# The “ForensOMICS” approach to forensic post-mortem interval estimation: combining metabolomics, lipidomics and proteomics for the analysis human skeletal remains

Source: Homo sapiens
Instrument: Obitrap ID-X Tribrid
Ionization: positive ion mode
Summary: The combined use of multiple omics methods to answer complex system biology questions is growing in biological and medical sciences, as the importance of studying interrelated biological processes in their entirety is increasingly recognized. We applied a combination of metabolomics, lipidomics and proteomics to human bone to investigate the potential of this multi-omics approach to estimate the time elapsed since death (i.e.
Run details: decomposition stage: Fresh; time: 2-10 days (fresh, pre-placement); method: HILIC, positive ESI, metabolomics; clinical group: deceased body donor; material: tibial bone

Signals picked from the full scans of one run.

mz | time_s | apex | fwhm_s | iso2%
592.925 | 119 | 2.8e5 | 4 | -
159.494 | 119 | 1.2e5 | 4 | -
139.655 | 119 | 1.2e5 | 3 | -
159.491 | 119 | 1.1e5 | 3 | -
309.226 | 119 | 4.1e5 | 5 | -
636.444 | 119 | 2.8e5 | 4 | -
583.074 | 119 | 2.8e5 | 5 | -
844.584 | 119 | 2.3e5 | 3 | -
164.872 | 119 | 1.2e5 | 4 | -
865.595 | 120 | 3.7e5 | 3 | -
679.993 | 120 | 3.0e5 | 2 | -
146.980 | 120 | 2.9e5 | 3 | -
902.626 | 120 | 2.7e5 | 4 | -
566.355 | 120 | 2.6e5 | 6 | -
209.153 | 120 | 2.4e5 | 5 | -
666.128 | 120 | 2.1e5 | 5 | -
740.033 | 120 | 2.0e5 | 5 | -
583.743 | 120 | 1.8e5 | 6 | -
612.426 | 120 | 1.7e5 | 3 | -
636.950 | 121 | 3.5e5 | 4 | -
261.220 | 121 | 1.7e5 | 10 | -
170.372 | 121 | 1.7e5 | 3 | -
400.305 | 121 | 1.2e5 | 7 | -
283.174 | 121 | 1.1e5 | 3 | -
370.258 | 121 | 1.0e5 | 4 | -
175.879 | 121 | 1.5e5 | 4 | -
614.939 | 122 | 2.9e5 | 6 | -
452.357 | 122 | 1.6e5 | 3 | -
175.875 | 122 | 1.3e5 | 4 | -
116.107 | 122 | 1.1e5 | 3 | -
181.379 | 122 | 1.1e5 | 3 | -
181.382 | 122 | 1.1e5 | 3 | -
268.190 | 123 | 2.2e5 | 11 | -
680.977 | 123 | 4.0e5 | 3 | -
718.510 | 123 | 3.3e5 | 4 | -
552.336 | 123 | 2.6e5 | 6 | -
181.504 | 123 | 2.4e5 | 3 | -
762.047 | 123 | 2.4e5 | 3 | -
632.395 | 123 | 2.1e5 | 3 | -
172.371 | 123 | 1.4e5 | 2 | -
187.007 | 124 | 1.1e5 | 3 | -
736.495 | 125 | 3.2e5 | 4 | -
596.362 | 125 | 2.7e5 | 2 | -
266.174 | 125 | 2.0e5 | 4 | -
244.190 | 125 | 3.6e5 | 3 | -
251.200 | 125 | 3.6e5 | 4 | -
363.219 | 125 | 3.5e5 | 3 | -
346.258 | 125 | 3.4e5 | 6 | -
254.174 | 125 | 3.2e5 | 6 | -
769.037 | 125 | 3.1e5 | 3 | -
702.990 | 125 | 2.6e5 | 2 | -
739.017 | 125 | 2.6e5 | 5 | -
237.169 | 125 | 2.2e5 | 6 | -
398.289 | 125 | 2.0e5 | 6 | -
805.572 | 125 | 2.0e5 | 3 | -
302.174 | 125 | 2.0e5 | 6 | -
286.200 | 125 | 1.8e5 | 3 | -
719.442 | 126 | 3.0e5 | 4 | -
725.004 | 126 | 2.8e5 | 2 | -
747.021 | 126 | 2.5e5 | 3 | -
761.029 | 126 | 2.4e5 | 4 | -
270.205 | 126 | 2.3e5 | 3 | -
684.415 | 126 | 4.1e5 | 4 | -
816.045 | 126 | 3.4e5 | 3 | -
794.032 | 126 | 3.1e5 | 3 | -
390.336 | 126 | 2.9e5 | 4 | -
780.013 | 126 | 1.9e5 | 4 | -
528.375 | 128 | 3.5e5 | 4 | -
228.159 | 128 | 1.3e5 | 7 | -
533.373 | 128 | 3.9e5 | 5 | -
600.430 | 128 | 3.9e5 | 3 | -
741.456 | 128 | 2.6e5 | 4 | -
294.214 | 129 | 2.0e5 | 10 | -
320.185 | 129 | 1.9e5 | 6 | -
548.047 | 129 | 3.7e5 | 5 | -
562.723 | 129 | 3.4e5 | 3 | -
363.252 | 129 | 3.0e5 | 7 | -
344.243 | 129 | 2.5e5 | 3 | -
529.704 | 129 | 2.5e5 | 3 | -
329.231 | 129 | 2.2e5 | 7 | -
216.159 | 129 | 1.9e5 | 2 | -
193.143 | 129 | 1.9e5 | 5 | -
315.194 | 129 | 1.8e5 | 4 | -
212.164 | 129 | 1.8e5 | 3 | -
379.246 | 129 | 1.8e5 | 6 | -
622.945 | 129 | 1.7e5 | 3 | -
992.743 | 129 | 1.5e5 | 9 | -
352.247 | 129 | 1.5e5 | 7 | -
587.077 | 130 | 3.0e5 | 4 | -
327.215 | 130 | 2.9e5 | 8 | -
226.143 | 130 | 2.2e5 | 3 | -
267.194 | 130 | 2.1e5 | 5 | -
279.231 | 130 | 2.0e5 | 4 | -
360.237 | 130 | 1.8e5 | 5 | -
386.253 | 130 | 1.7e5 | 6 | -
292.190 | 130 | 1.6e5 | 3 | -
345.227 | 130 | 1.3e5 | 4 | -
361.237 | 130 | 1.1e5 | 3 | -
439.276 | 130 | 3.8e5 | 3 | -
433.280 | 130 | 3.6e5 | 6 | -
417.263 | 130 | 3.2e5 | 3 | -
317.210 | 130 | 3.1e5 | 5 | -
333.205 | 130 | 2.9e5 | 8 | -
307.189 | 130 | 2.7e5 | 3 | -
330.263 | 130 | 2.6e5 | 5 | -
601.414 | 130 | 2.5e5 | 3 | -
624.389 | 130 | 2.4e5 | 3 | -
707.468 | 130 | 1.8e5 | 4 | -
211.132 | 130 | 1.7e5 | 3 | -
355.245 | 130 | 1.5e5 | 3 | -
389.194 | 130 | 1.2e5 | 6 | -
349.198 | 131 | 4.1e5 | 7 | -
213.148 | 131 | 4.0e5 | 3 | -
367.209 | 131 | 3.9e5 | 6 | -
816.493 | 131 | 3.9e5 | 5 | -
325.199 | 131 | 3.9e5 | 5 | -
396.235 | 131 | 3.8e5 | 2 | -
252.158 | 131 | 3.6e5 | 5 | -
904.544 | 131 | 3.6e5 | 2 | -
270.169 | 131 | 3.3e5 | 6 | -
391.209 | 131 | 3.3e5 | 6 | -
860.574 | 131 | 3.1e5 | 3 | -
185.128 | 131 | 3.0e5 | 5 | -
369.225 | 131 | 2.9e5 | 5 | -
288.179 | 131 | 2.7e5 | 3 | -
544.379 | 131 | 2.7e5 | 3 | -
948.717 | 131 | 2.4e5 | 7 | -
100.238 | 131 | 2.4e5 | 2 | -
323.183 | 131 | 2.3e5 | 5 | -
268.174 | 131 | 2.3e5 | 3 | -
297.241 | 131 | 2.2e5 | 6 | -
303.216 | 131 | 2.2e5 | 2 | -
644.456 | 131 | 2.2e5 | 3 | -
100.236 | 131 | 2.2e5 | 2 | -
100.180 | 131 | 2.2e5 | 3 | -
269.185 | 131 | 2.1e5 | 3 | -
666.971 | 131 | 2.1e5 | 3 | -
407.203 | 131 | 2.0e5 | 5 | -
342.227 | 131 | 2.0e5 | 4 | -
369.203 | 131 | 1.9e5 | 3 | -
807.553 | 131 | 1.9e5 | 5 | -
643.907 | 131 | 1.9e5 | 2 | -
772.611 | 131 | 1.9e5 | 3 | -
109.101 | 131 | 1.8e5 | 3 | -
100.182 | 131 | 1.8e5 | 2 | -
621.393 | 131 | 1.8e5 | 2 | -
198.148 | 131 | 1.7e5 | 5 | -
227.138 | 131 | 1.6e5 | 2 | -
177.127 | 131 | 1.5e5 | 4 | -
258.169 | 131 | 1.4e5 | 4 | -
824.543 | 131 | 1.3e5 | 4 | -
229.117 | 132 | 2.4e5 | 3 | -
616.429 | 132 | 1.8e5 | 3 | -
306.169 | 132 | 1.8e5 | 5 | -
586.740 | 132 | 1.4e5 | 5 | -
212.127 | 132 | 1.1e5 | 3 | -
395.240 | 132 | 9.1e4 | 7 | -
368.243 | 132 | 8.9e4 | 7 | -
209.138 | 133 | 4.1e5 | 4 | -
689.926 | 133 | 1.7e5 | 4 | -
267.170 | 133 | 1.5e5 | 3 | -
340.356 | 133 | 1.4e5 | 3 | -
829.566 | 133 | 9.3e4 | 3 | -
544.714 | 133 | 2.0e5 | 4 | -
577.397 | 133 | 1.4e5 | 4 | -
253.163 | 133 | 1.3e5 | 3 | -
630.440 | 133 | 1.3e5 | 2 | -
688.984 | 133 | 1.1e5 | 5 | -
250.143 | 133 | 1.0e5 | 3 | -
380.315 | 133 | 9.7e4 | 3 | -
384.223 | 133 | 9.6e4 | 3 | -
309.141 | 134 | 7.2e4 | 3 | -
272.185 | 134 | 5.8e4 | 4 | -
241.154 | 134 | 5.0e4 | 3 | -
287.159 | 134 | 1.4e5 | 3 | -
255.169 | 134 | 6.5e4 | 4 | -
505.316 | 135 | 3.5e5 | 5 | -
284.330 | 135 | 3.1e5 | 3 | -
688.482 | 135 | 2.9e5 | 5 | -
267.158 | 135 | 2.8e5 | 6 | -
710.997 | 135 | 2.4e5 | 2 | -
223.153 | 135 | 2.3e5 | 6 | -
242.283 | 135 | 2.3e5 | 3 | -
342.372 | 135 | 2.2e5 | 3 | -
638.971 | 135 | 1.8e5 | 2 | -
947.655 | 135 | 1.8e5 | 8 | -
327.007 | 135 | 1.6e5 | 10 | -
573.730 | 135 | 1.5e5 | 2 | -
384.295 | 135 | 1.1e5 | 3 | -
630.769 | 135 | 1.1e5 | 7 | -
257.098 | 135 | 1.1e5 | 3 | -
559.390 | 135 | 9.5e4 | 7 | -
235.168 | 135 | 8.7e4 | 4 | -
149.023 | 135 | 7.8e4 | 22 | -
103.955 | 135 | 5.5e4 | 3 | -
358.243 | 136 | 6.2e4 | 5 | -
348.253 | 136 | 5.3e4 | 5 | -
574.400 | 137 | 8.4e4 | 5 | -
117.102 | 137 | 2.0e5 | 5 | -
286.309 | 137 | 6.9e4 | 3 | -
